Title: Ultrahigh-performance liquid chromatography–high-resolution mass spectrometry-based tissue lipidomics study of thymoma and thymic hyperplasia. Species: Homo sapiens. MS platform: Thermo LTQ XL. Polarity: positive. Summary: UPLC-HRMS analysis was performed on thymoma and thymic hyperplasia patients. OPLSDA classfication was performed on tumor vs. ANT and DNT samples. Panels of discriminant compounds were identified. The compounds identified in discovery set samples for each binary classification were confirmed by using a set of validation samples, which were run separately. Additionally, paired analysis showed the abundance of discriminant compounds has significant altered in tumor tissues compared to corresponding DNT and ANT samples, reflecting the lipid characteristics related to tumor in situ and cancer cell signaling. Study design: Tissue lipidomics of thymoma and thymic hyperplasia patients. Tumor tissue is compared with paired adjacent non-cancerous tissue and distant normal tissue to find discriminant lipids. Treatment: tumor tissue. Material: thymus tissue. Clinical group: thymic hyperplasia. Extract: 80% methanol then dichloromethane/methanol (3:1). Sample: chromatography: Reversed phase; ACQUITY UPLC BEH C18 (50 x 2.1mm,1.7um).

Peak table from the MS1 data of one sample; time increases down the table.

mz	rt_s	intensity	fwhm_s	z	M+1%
786.543	568	3.7e4	18	1	50
787.652	568	2.0e4	20	-	-
582.590	568	7.8e3	13	-	-
786.532	569	5.4e4	12	1	34
786.676	569	4.2e4	11	1	48
786.520	569	3.0e4	11	1	44
786.493	569	2.6e4	13	-	-
789.626	569	1.3e4	8	-	-
786.422	569	1.1e4	20	2	62
786.968	569	7.9e3	13	-	-
537.533	569	7.7e3	11	-	-
821.578	569	7.0e3	13	-	-
971.557	569	6.5e3	17	1	30
786.238	569	6.5e3	12	1	71
787.874	569	5.8e3	11	-	-
786.263	569	5.7e3	12	2	145
812.584	569	4.9e3	22	-	-
787.421	569	4.6e3	18	2	101
786.029	569	4.1e3	8	3	202
788.003	569	4.0e3	12	-	-
808.578	570	5.2e4	16	-	-
786.658	570	4.3e4	18	1	44
902.565	570	3.0e4	16	1	46
787.533	570	2.7e4	12	-	-
798.088	570	1.0e4	10	2	53
786.835	570	6.6e3	22	2	58
787.807	570	6.4e3	16	-	-
786.076	570	4.9e3	11	3	213
787.278	570	4.2e3	7	2	150
965.634	570	4.2e3	16	1	64
786.291	570	3.9e3	8	-	-
786.510	570	3.1e4	16	1	43
786.689	570	2.7e4	16	1	49
786.700	570	2.5e4	16	1	53
786.339	570	9.3e3	13	2	92
786.354	570	9.3e3	9	2	109
815.621	570	8.6e3	14	-	-
942.558	570	8.6e3	15	-	-
786.224	570	6.6e3	12	-	-
1036.545	570	5.8e3	20	-	-
789.782	570	4.1e3	10	-	-
787.629	571	5.2e4	9	1	23
840.571	571	2.9e4	24	-	-
788.632	571	1.5e4	10	-	-
787.691	571	1.5e4	13	1	34
787.682	571	1.3e4	17	-	-
822.081	571	1.2e4	9	-	-
196.903	571	1.2e4	21	-	-
787.501	571	1.1e4	17	1	49
874.571	571	1.1e4	16	-	-
786.282	571	9.8e3	18	2	139
692.520	571	9.0e3	14	1	50
786.346	571	8.5e3	15	2	120
787.742	571	7.4e3	11	-	-
786.915	571	6.8e3	18	2	94
786.985	571	6.5e3	14	1	60
787.849	571	5.8e3	12	-	-
785.603	571	5.7e3	15	2	106
786.147	571	4.8e3	8	-	-
788.908	571	4.0e3	11	-	-
197.153	571	3.9e3	16	-	-
787.494	572	1.3e4	11	1	41
787.715	572	1.2e4	14	1	61
196.777	572	1.1e4	13	-	-
786.363	572	1.0e4	18	2	89
970.552	572	9.3e3	20	-	-
198.718	572	8.4e3	4	-	-
786.272	572	8.4e3	15	-	-
786.296	572	7.9e3	12	2	119
786.229	572	7.4e3	5	-	-
786.924	572	6.5e3	6	-	-
787.859	572	6.1e3	11	-	-
786.180	572	5.3e3	12	-	-
789.096	572	4.5e3	10	-	-
793.047	572	4.5e3	14	-	-
756.553	572	4.5e3	18	-	-
965.810	572	4.2e3	12	-	-
822.582	572	4.1e3	11	-	-
787.841	572	4.1e3	14	-	-
787.903	572	4.0e3	9	3	76
412.776	572	4.0e3	12	-	-
786.380	573	9.7e3	17	3	200
797.586	573	8.5e3	12	1	65
738.541	573	7.6e3	14	1	58
787.770	573	7.1e3	16	-	-
786.313	573	6.9e3	15	2	119
787.887	573	6.5e3	13	-	-
787.760	573	6.2e3	18	2	62
786.188	573	6.2e3	13	-	-
789.168	573	5.9e3	18	1	53
429.251	573	5.6e3	9	-	-
787.058	573	5.4e3	14	3	105
943.562	573	5.0e3	18	-	-
786.118	573	4.7e3	14	-	-
946.592	573	4.6e3	17	-	-
618.119	573	4.3e3	14	-	-
788.950	573	4.1e3	11	-	-
788.035	573	3.9e3	11	3	100
809.581	574	2.2e4	17	-	-
196.652	574	2.2e4	20	-	-
841.574	574	1.4e4	22	-	-
786.447	574	1.2e4	16	3	112
786.328	574	8.4e3	17	2	106
824.551	574	7.9e3	16	1	50
786.995	574	6.0e3	14	-	-
787.022	574	5.9e3	11	3	91
786.215	574	5.8e3	11	-	-
786.172	574	5.5e3	14	-	-
806.070	574	5.3e3	7	-	-
916.616	574	4.8e3	12	1	59
592.564	575	1.8e4	18	1	48
786.953	575	5.6e3	13	-	-
786.141	575	5.4e3	9	-	-
787.132	575	5.3e3	9	-	-
786.163	575	5.0e3	12	1	75
965.795	575	4.4e3	7	-	-
786.478	576	1.8e4	19	1	37
196.827	576	1.4e4	6	-	-
786.893	576	9.3e3	14	2	60
786.305	576	7.7e3	20	-	-
786.201	576	7.6e3	19	-	-
786.247	576	7.3e3	17	-	-
787.005	576	6.7e3	14	3	85
429.241	576	6.1e3	9	-	-
786.903	576	5.2e3	21	-	-
788.695	576	4.9e3	6	-	-
787.773	576	4.8e3	6	2	61
824.611	576	4.8e3	16	-	-
787.522	577	1.1e4	8	-	-
577.484	577	5.6e3	13	-	-
1114.740	577	5.5e3	15	-	-
842.577	577	5.1e3	21	-	-
787.012	577	4.8e3	15	-	-
618.105	577	4.4e3	9	-	-
786.726	579	1.4e4	8	-	-
768.481	579	6.9e3	16	-	-
769.515	579	4.6e3	12	-	-
273.493	580	1.1e4	20	-	-
794.834	580	8.0e3	14	-	-
198.714	580	6.9e3	21	-	-
787.489	580	6.6e3	5	-	-
973.497	580	6.5e3	9	-	-
787.455	580	6.1e3	8	-	-
618.580	580	5.4e3	19	1	58
192.140	580	4.4e3	7	-	-
658.538	581	1.2e4	13	-	-
884.518	581	1.0e4	17	1	60
788.542	581	1.0e4	33	-	-
198.710	581	9.8e3	13	-	-
768.612	581	8.3e3	16	1	56
787.642	582	2.2e4	4	-	-
769.591	582	9.0e3	16	-	-
769.524	582	9.0e3	16	-	-
745.620	582	7.8e3	15	1	62
965.783	582	4.9e3	6	-	-
338.340	582	4.9e3	14	-	-
791.534	583	6.9e3	18	-	-
192.141	583	5.1e3	11	-	-
906.501	583	4.2e3	17	-	-
540.533	584	7.5e4	13	1	29
786.669	584	1.8e4	7	-	-
821.621	584	5.1e3	12	-	-
768.531	585	3.0e4	13	1	55
585.591	585	2.1e4	13	1	43
773.659	585	2.0e4	13	1	47
660.554	585	1.1e4	14	1	48
768.619	585	1.0e4	11	1	51
627.508	585	6.7e3	14	-	-
768.454	585	6.7e3	12	-	-
750.601	585	6.6e3	16	-	-
659.542	585	5.9e3	12	-	-
856.523	585	5.9e3	17	-	-
768.647	585	5.4e3	8	-	-
794.824	585	4.8e3	9	-	-
628.508	585	4.8e3	13	-	-
686.569	586	1.6e4	13	1	32
644.595	586	1.3e4	12	1	40
688.585	586	1.1e4	17	1	63
768.501	586	9.6e3	11	1	45
1166.774	587	3.6e4	14	1	69
768.520	587	1.9e4	15	-	-
790.531	587	1.5e4	17	-	-
758.604	587	1.0e4	16	1	49
596.522	587	3.9e3	16	-	-
768.596	588	1.1e4	14	1	40
684.554	588	7.5e3	14	-	-
760.626	589	8.9e3	12	1	50
820.616	589	6.5e3	15	-	-
972.493	589	5.9e3	23	-	-
712.585	590	1.2e4	13	1	43
776.614	591	1.7e4	17	1	55
146.164	591	1.1e4	31	-	-
882.603	591	5.6e3	13	1	59
568.564	591	4.0e3	30	-	-
845.670	591	3.9e3	13	-	-
796.617	592	2.7e4	17	1	50
624.553	592	5.3e3	9	1	43
682.361	593	4.4e3	72	-	-
733.620	594	7.6e4	15	1	29
113.107	594	6.6e4	4	-	-
784.582	594	1.1e4	17	1	54
822.632	594	8.0e3	16	1	63
488.392	594	4.0e3	48	-	-
240.180	596	5.0e3	26	-	-
952.688	598	5.3e3	15	1	57
640.621	599	2.2e4	14	1	41
174.160	601	7.4e4	44	-	-
111.091	601	4.1e4	55	-	-
104.070	601	1.8e4	407	-	-
776.556	605	1.4e4	15	1	54
836.613	606	3.7e4	16	-	-
196.825	607	7.7e3	9	-	-
714.540	607	7.5e3	13	1	41
584.559	608	6.6e4	13	1	24
770.567	608	3.5e4	15	1	42
629.617	608	2.2e4	14	1	32
522.595	608	1.2e4	17	1	46
720.577	608	5.5e3	16	-	-
744.581	609	7.2e4	17	-	-
552.533	609	2.5e4	12	1	30
752.556	609	2.4e4	15	1	45
837.616	609	1.8e4	17	-	-
794.602	609	1.1e4	18	-	-
597.589	609	9.5e3	14	-	-
746.590	609	6.1e3	12	-	-
604.501	609	4.4e3	11	-	-
1167.805	609	4.0e3	14	-	-
604.513	610	4.1e3	4	-	-
816.624	610	3.9e3	17	-	-
812.580	611	1.3e4	17	1	42
766.532	611	1.3e4	19	-	-
860.518	611	9.3e3	18	1	44
688.214	611	4.7e3	9	-	-
812.688	611	4.5e3	18	1	62
838.629	612	3.8e4	21	1	49
813.656	612	7.6e3	18	-	-
598.593	612	4.4e3	10	-	-
834.594	612	4.1e3	18	-	-
745.587	613	3.0e4	18	-	-
603.504	614	7.3e3	10	-	-
948.492	614	5.9e3	19	1	43
795.606	614	5.7e3	15	-	-
767.536	614	5.7e3	16	-	-
603.491	614	5.1e3	10	-	-
745.617	615	4.2e4	15	1	39
1004.720	615	1.8e4	14	1	69
812.643	615	1.7e4	8	1	49
684.227	615	8.4e3	11	1	62
812.546	615	6.6e3	15	-	-
744.611	615	4.3e3	18	-	-
812.654	616	1.4e4	16	-	-
744.516	616	9.7e3	16	1	44
813.585	616	6.8e3	16	-	-
803.660	616	4.8e3	20	1	57
812.718	616	4.1e3	9	-	-
882.500	616	4.0e3	23	1	50
196.823	617	8.0e3	4	-	-
228.149	617	4.9e3	38	-	-
198.715	617	4.3e3	10	-	-
877.545	618	6.1e3	34	1	47
817.574	618	5.4e3	40	-	-
812.676	618	3.9e3	19	1	50
777.645	619	2.0e4	14	1	33
684.182	619	7.3e3	3	-	-
198.712	619	5.9e3	16	-	-
114.110	619	4.6e3	4	-	-
790.587	619	4.6e3	19	-	-
745.530	619	4.2e3	5	-	-
812.584	620	1.0e4	5	-	-
603.514	622	4.9e3	16	1	51
835.613	624	7.3e3	40	-	-
797.648	624	7.0e3	19	1	47
816.571	626	1.1e4	49	-	-
824.612	626	8.7e3	15	1	55
771.633	627	8.8e3	15	-	-
802.628	628	1.4e4	15	1	37
714.600	628	1.2e4	14	1	41
196.825	628	7.3e3	15	-	-
723.596	628	4.4e3	21	-	-
196.827	630	6.1e3	12	-	-
550.626	630	5.4e3	48	-	-
586.538	631	8.2e3	13	1	33
100.075	631	4.9e3	13	-	-
936.694	632	4.6e3	16	-	-
198.711	632	4.0e3	9	-	-
145.169	633	6.4e4	55	-	-
1096.731	633	4.3e3	15	-	-
174.160	634	7.3e4	14	-	-
113.107	636	7.0e4	40	-	-
273.493	636	4.3e3	28	-	-
634.537	637	1.1e4	16	1	34
662.569	638	1.9e4	14	1	34
798.624	638	1.1e4	18	1	28
746.581	638	7.5e3	11	1	47
746.637	638	6.9e3	18	1	41
754.571	639	2.1e4	15	1	39
196.828	639	6.7e3	23	-	-
822.633	640	1.0e4	20	1	57
596.618	640	4.5e3	9	1	37
688.585	642	3.3e4	17	1	39
112.075	642	4.2e3	8	-	-
132.101	643	6.8e4	77	-	-
734.567	643	2.1e4	21	1	50
502.290	643	9.3e3	15	1	41
480.306	643	7.4e3	12	1	25
145.169	644	6.9e4	21	-	-
612.554	644	5.0e4	16	1	27
660.553	644	2.1e4	15	1	39
790.635	644	1.7e4	13	1	43
1148.762	644	7.5e3	15	1	59
114.065	644	5.8e3	31	-	-
304.299	644	4.8e3	93	-	-
770.603	645	5.0e4	16	1	41
584.522	648	1.4e4	16	1	31
794.567	650	4.5e4	14	1	47
175.163	651	6.2e3	5	-	-
686.568	651	6.0e3	15	1	55
196.830	651	5.9e3	10	-	-
773.575	651	3.9e3	17	-	-
524.537	652	4.7e3	18	-	-
194.117	653	4.3e3	76	-	-
801.616	655	1.5e4	17	1	24
887.726	657	7.3e3	13	1	54
848.648	657	4.5e3	18	-	-
800.613	659	3.1e4	18	-	-
864.647	659	5.4e3	18	-	-
198.713	660	4.0e3	13	-	-
274.274	661	3.3e4	276	-	-
778.571	661	8.7e3	19	1	49
196.831	662	5.5e3	8	-	-
550.553	664	2.8e4	13	1	26
595.611	664	9.3e3	16	1	41
798.633	664	7.8e3	20	1	59
125.070	664	5.5e3	7	-	-
118.086	669	7.8e4	10	-	-
174.160	669	7.8e4	20	-	-
141.113	669	1.1e4	77	-	-
732.550	669	9.5e3	13	1	47
800.657	669	6.4e3	18	-	-
145.169	670	7.0e4	26	-	-
196.833	670	5.1e3	6	-	-
782.565	670	3.9e3	22	-	-
934.677	671	4.5e3	19	1	51
801.660	673	4.2e3	17	-	-
118.086	674	7.7e4	13	-	-
631.467	674	5.8e3	14	1	45
1080.736	674	4.5e3	17	1	67
615.493	675	1.4e4	14	-	-
986.709	675	5.5e3	23	1	58
774.643	676	7.3e4	14	1	35
478.290	679	1.1e4	17	-	-
196.828	679	6.3e3	18	-	-
616.496	679	5.2e3	14	-	-
663.475	679	4.6e3	17	1	48
198.716	679	4.1e3	42	-	-
664.560	683	4.7e3	19	1	43
110.059	684	1.3e4	135	-	-
636.531	684	4.6e3	13	1	49
601.511	684	4.6e3	9	-	-
657.483	685	7.6e3	16	1	46
664.568	685	5.3e3	13	-	-
641.508	686	1.5e4	18	1	46
689.490	686	4.6e3	15	1	50
704.556	687	8.2e3	20	1	43
118.086	689	7.4e4	30	-	-
780.586	690	8.2e3	21	-	-
667.594	690	6.8e3	16	-	-
664.609	690	5.1e3	15	1	37
636.581	690	4.4e3	12	1	32
145.169	691	7.0e4	49	-	-
688.605	691	1.1e4	21	1	36
660.574	691	4.2e3	21	-	-
754.572	692	2.1e4	17	1	37
638.558	693	1.5e4	12	-	-
871.730	695	4.2e3	22	1	73
150.112	696	6.0e3	9	-	-
548.537	698	9.4e3	16	-	-
196.819	699	7.5e3	10	-	-
817.675	702	7.0e3	17	-	-
784.580	703	4.1e3	19	-	-
830.600	704	4.0e3	18	-	-
765.606	705	1.3e4	19	-	-
762.624	706	9.5e3	18	-	-
762.570	706	6.3e3	12	1	56
759.669	706	5.9e3	16	-	-
196.824	707	8.2e3	3	-	-
829.597	707	6.6e3	16	-	-
864.643	708	1.1e4	17	1	48
198.721	708	4.9e3	12	-	-
919.687	708	4.9e3	13	1	43
762.641	709	1.1e4	13	1	28
789.662	709	1.1e4	18	-	-
273.493	709	5.7e3	21	-	-
788.714	709	5.5e3	7	-	-
788.558	711	1.1e4	12	1	43
918.683	711	7.7e3	18	-	-
662.569	711	7.3e3	15	-	-
788.494	711	5.5e3	8	1	40
788.575	712	1.9e4	16	1	24
788.680	712	1.2e4	11	1	55
